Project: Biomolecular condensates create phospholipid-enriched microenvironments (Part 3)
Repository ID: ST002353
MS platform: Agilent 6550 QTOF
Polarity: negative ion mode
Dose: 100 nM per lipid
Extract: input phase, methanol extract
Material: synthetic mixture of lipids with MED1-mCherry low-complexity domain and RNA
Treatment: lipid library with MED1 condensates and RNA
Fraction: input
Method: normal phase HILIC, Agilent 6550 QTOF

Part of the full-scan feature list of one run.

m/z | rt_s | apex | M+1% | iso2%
1026.902 | 8 | 2.9e3 | - | -
228.940 | 15 | 3.4e3 | - | -
1044.932 | 18 | 3.4e3 | - | -
1021.958 | 25 | 3.2e3 | - | -
1044.932 | 28 | 2.8e3 | - | -
994.934 | 31 | 2.9e3 | - | -
1094.929 | 31 | 2.7e3 | - | -
126.905 | 37 | 3.2e4 | - | -
950.158 | 38 | 3.3e4 | - | -
180.990 | 38 | 2.6e4 | - | -
171.068 | 39 | 3.5e4 | - | -
100.934 | 39 | 3.4e4 | - | -
272.064 | 39 | 3.2e4 | - | -
129.092 | 39 | 2.8e4 | - | -
919.227 | 40 | 3.5e4 | - | -
170.993 | 40 | 3.5e4 | - | -
244.989 | 40 | 3.5e4 | - | -
159.066 | 40 | 3.2e4 | - | -
323.188 | 40 | 3.2e4 | - | -
142.996 | 40 | 3.2e4 | - | -
311.168 | 40 | 3.0e4 | - | -
319.114 | 40 | 2.9e4 | - | -
309.001 | 40 | 2.9e4 | - | -
185.154 | 40 | 2.8e4 | - | -
177.000 | 40 | 2.6e4 | - | -
100.004 | 41 | 3.6e4 | - | -
325.184 | 41 | 3.3e4 | - | -
192.991 | 41 | 3.3e4 | - | -
135.971 | 41 | 3.0e4 | - | -
259.004 | 41 | 2.9e4 | - | -
39.004 | 41 | 2.9e4 | - | -
352.045 | 42 | 3.2e4 | - | -
154.948 | 42 | 3.1e4 | - | -
100.946 | 52 | 3.6e4 | - | -
468.970 | 58 | 2.8e4 | - | -
323.170 | 65 | 2.8e4 | - | -
152.987 | 67 | 2.9e4 | - | -
645.320 | 67 | 2.2e4 | - | -
659.340 | 68 | 2.5e4 | - | -
340.045 | 69 | 2.5e4 | - | -
639.256 | 69 | 2.2e4 | - | -
625.240 | 70 | 2.7e4 | - | -
295.135 | 70 | 1.5e4 | - | -
424.177 | 71 | 2.2e4 | - | -
342.011 | 71 | 2.1e4 | - | -
982.992 | 71 | 2.1e4 | - | -
382.130 | 71 | 1.7e4 | - | -
235.954 | 71 | 1.5e4 | - | -
410.161 | 72 | 3.3e4 | - | -
283.944 | 72 | 2.5e4 | - | -
420.035 | 72 | 1.6e4 | - | -
248.020 | 72 | 1.5e4 | - | -
127.948 | 72 | 1.4e4 | - | -
459.148 | 72 | 1.3e4 | - | -
392.018 | 72 | 1.2e4 | - | -
162.914 | 73 | 3.1e4 | - | -
461.107 | 73 | 2.4e4 | - | -
199.008 | 73 | 2.4e4 | - | -
245.986 | 73 | 2.3e4 | - | -
425.044 | 73 | 2.1e4 | - | -
115.921 | 73 | 1.8e4 | - | -
445.133 | 73 | 1.7e4 | - | -
162.940 | 73 | 1.6e4 | - | -
116.929 | 73 | 1.4e4 | - | -
475.123 | 73 | 1.3e4 | - | -
239.057 | 73 | 1.2e4 | - | -
585.207 | 74 | 2.5e4 | - | -
180.034 | 74 | 2.4e4 | - | -
423.941 | 74 | 2.2e4 | - | -
197.049 | 74 | 2.2e4 | - | -
211.027 | 74 | 1.7e4 | - | -
294.985 | 74 | 1.5e4 | - | -
376.993 | 74 | 1.5e4 | - | -
447.092 | 74 | 1.3e4 | - | -
194.990 | 75 | 3.3e4 | - | -
971.571 | 75 | 3.2e4 | 65 | -
183.033 | 75 | 2.8e4 | - | -
164.002 | 75 | 2.7e4 | - | -
433.073 | 75 | 2.2e4 | - | -
136.993 | 75 | 2.2e4 | - | -
276.996 | 75 | 2.2e4 | - | -
244.989 | 75 | 2.1e4 | - | -
326.993 | 75 | 2.0e4 | - | -
213.043 | 75 | 1.6e4 | - | -
423.013 | 75 | 1.5e4 | - | -
408.999 | 75 | 1.4e4 | - | -
340.005 | 75 | 1.4e4 | - | -
367.012 | 75 | 1.3e4 | - | -
175.983 | 75 | 1.2e4 | - | -
225.004 | 75 | 1.1e4 | - | -
473.013 | 75 | 1.1e4 | - | -
387.012 | 75 | 1.0e4 | - | -
531.025 | 75 | 9.9e3 | - | -
374.016 | 75 | 9.9e3 | - | -
417.016 | 75 | 9.7e3 | - | -
523.015 | 75 | 9.5e3 | - | -
459.008 | 75 | 9.3e3 | - | -
479.020 | 75 | 9.2e3 | - | -
466.017 | 75 | 9.2e3 | - | -
583.028 | 75 | 9.1e3 | - | -
